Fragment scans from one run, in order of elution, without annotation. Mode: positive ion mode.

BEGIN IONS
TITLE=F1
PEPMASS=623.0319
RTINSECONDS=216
181.0834 4
209.0780 8
269.9400 4
290.9262 6
291.9379 5
309.1309 4
311.1537 6
311.9469 4
331.9533 7
351.9515 4
393.9680 13
395.9648 7
413.9738 11
415.9702 8
455.9862 19
475.9948 19
477.9898 27
494.0034 6
540.0063 75
541.0124 10
558.0168 32
559.0090 5
623.0320 100
END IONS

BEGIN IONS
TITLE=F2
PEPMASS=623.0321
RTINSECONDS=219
123.0438 4
245.9361 5
267.9412 6
269.9373 4
289.9434 5
291.1531 4
309.1298 5
311.1488 4
323.1476 7
329.1646 4
331.9552 7
351.9615 9
369.1871 5
393.9700 16
395.9680 5
413.9781 9
415.9711 11
455.9875 9
456.9868 4
457.9785 6
475.9932 14
477.9900 27
478.9948 4
540.0051 100
541.0072 11
558.0165 24
559.0187 4
623.0319 93
END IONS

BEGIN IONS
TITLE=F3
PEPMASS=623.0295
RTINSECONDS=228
123.0786 6
125.9911 5
209.0791 5
287.9454 4
289.9420 5
291.9371 8
307.1537 4
309.1365 4
309.1639 5
323.1428 4
331.9567 10
351.9619 6
393.9710 17
394.9780 5
413.9739 9
415.9647 5
455.9910 12
457.9831 5
475.9904 18
477.9904 37
478.9948 6
540.0068 85
541.0106 13
558.0204 25
623.0330 100
END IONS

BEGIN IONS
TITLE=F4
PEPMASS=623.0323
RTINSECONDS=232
97.0651 5
123.0420 7
137.0584 6
181.0824 4
197.0774 4
209.0756 5
269.9392 5
289.9469 8
290.9250 7
291.9392 5
292.9262 4
325.1600 4
331.9543 9
351.9571 4
353.9626 5
354.9450 4
367.1845 5
393.9711 20
413.9766 15
415.9738 11
455.9859 14
457.9861 5
475.9938 20
477.9859 32
540.0054 100
541.0067 9
558.0148 28
623.0336 84
END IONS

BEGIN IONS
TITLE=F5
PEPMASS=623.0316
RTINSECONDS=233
123.0410 7
139.0757 4
195.1004 4
211.0938 4
267.1218 4
269.9368 4
289.9454 8
291.9368 5
323.1493 4
331.9549 10
333.9445 4
351.9591 8
353.9545 5
373.9634 4
393.9702 13
395.9718 4
413.9765 10
415.9735 10
416.9604 4
455.9883 17
457.9792 4
475.9949 13
477.9891 35
478.9923 5
540.0071 77
541.0159 9
558.0182 21
623.0317 100
END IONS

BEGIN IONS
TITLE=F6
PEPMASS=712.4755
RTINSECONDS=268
72.0809 13
97.0629 5
112.0748 6
123.0424 4
140.0699 49
181.0816 6
211.1426 38
212.1465 8
239.1387 94
240.1427 13
295.1523 5
299.1708 5
310.2134 23
338.2078 100
339.2093 26
434.3498 46
435.3518 15
466.2673 13
467.2680 4
519.4011 13
551.3188 19
552.3223 6
604.4534 22
605.4571 10
636.3721 19
637.3784 9
689.5079 32
690.5095 16
END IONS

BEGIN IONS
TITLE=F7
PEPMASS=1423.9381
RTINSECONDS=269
1423.9360 100
END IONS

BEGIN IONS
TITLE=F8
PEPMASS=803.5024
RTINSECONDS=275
100.1117 44
123.0408 10
137.0563 11
181.0837 7
195.0976 10
197.0788 7
227.1743 18
242.1505 6
255.1205 8
256.1656 100
257.1667 11
283.1156 6
294.1814 10
295.1515 7
369.2471 18
383.2659 16
384.2652 9
393.2519 8
407.2664 8
421.2443 23
435.2649 15
548.3458 44
549.3471 14
562.3622 10
577.3371 7
676.4066 24
677.4056 11
803.5039 62
END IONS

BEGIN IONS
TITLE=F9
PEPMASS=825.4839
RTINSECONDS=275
97.0650 5
113.0601 2
123.0408 2
137.0580 3
193.0871 2
195.0985 2
209.0732 4
211.0937 3
221.1114 2
223.0963 2
235.1349 4
251.1266 2
255.1223 2
293.0959 2
307.1498 2
346.1821 2
349.2331 2
353.1512 2
353.1939 2
367.1715 2
413.1651 3
415.1985 3
437.1919 3
451.1967 3
460.2328 3
497.2993 3
511.2610 2
825.4833 100
END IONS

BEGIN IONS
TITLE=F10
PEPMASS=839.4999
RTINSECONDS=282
515.2608 1
811.5004 1
819.5258 1
839.5001 100
END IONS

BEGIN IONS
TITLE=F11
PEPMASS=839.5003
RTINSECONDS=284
97.0661 1
100.1118 1
123.0812 1
179.0661 1
515.2582 1
632.3768 1
645.3914 1
811.5074 1
839.5002 100
END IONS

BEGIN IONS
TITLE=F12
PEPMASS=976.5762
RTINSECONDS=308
282.1806 16
320.1581 10
341.1804 6
346.1754 13
355.1960 10
360.1949 8
367.2353 13
426.2340 12
440.2502 22
445.2422 12
446.2525 8
495.2948 10
511.2881 15
525.3038 26
526.3055 9
623.3563 12
724.3993 28
738.4119 16
739.4274 10
774.4517 100
775.4559 43
776.4590 14
837.4825 19
838.4857 12
878.5052 8
922.5355 43
923.5378 24
974.5229 6
END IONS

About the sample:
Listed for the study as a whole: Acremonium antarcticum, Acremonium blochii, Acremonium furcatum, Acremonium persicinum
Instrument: impact HD
Preparation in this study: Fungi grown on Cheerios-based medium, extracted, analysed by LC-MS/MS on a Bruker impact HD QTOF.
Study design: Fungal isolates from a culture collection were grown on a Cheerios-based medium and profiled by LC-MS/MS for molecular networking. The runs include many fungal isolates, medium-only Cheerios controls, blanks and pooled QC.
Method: LC-MS/MS, Bruker impact HD
Medium: Cheerios-based medium
Data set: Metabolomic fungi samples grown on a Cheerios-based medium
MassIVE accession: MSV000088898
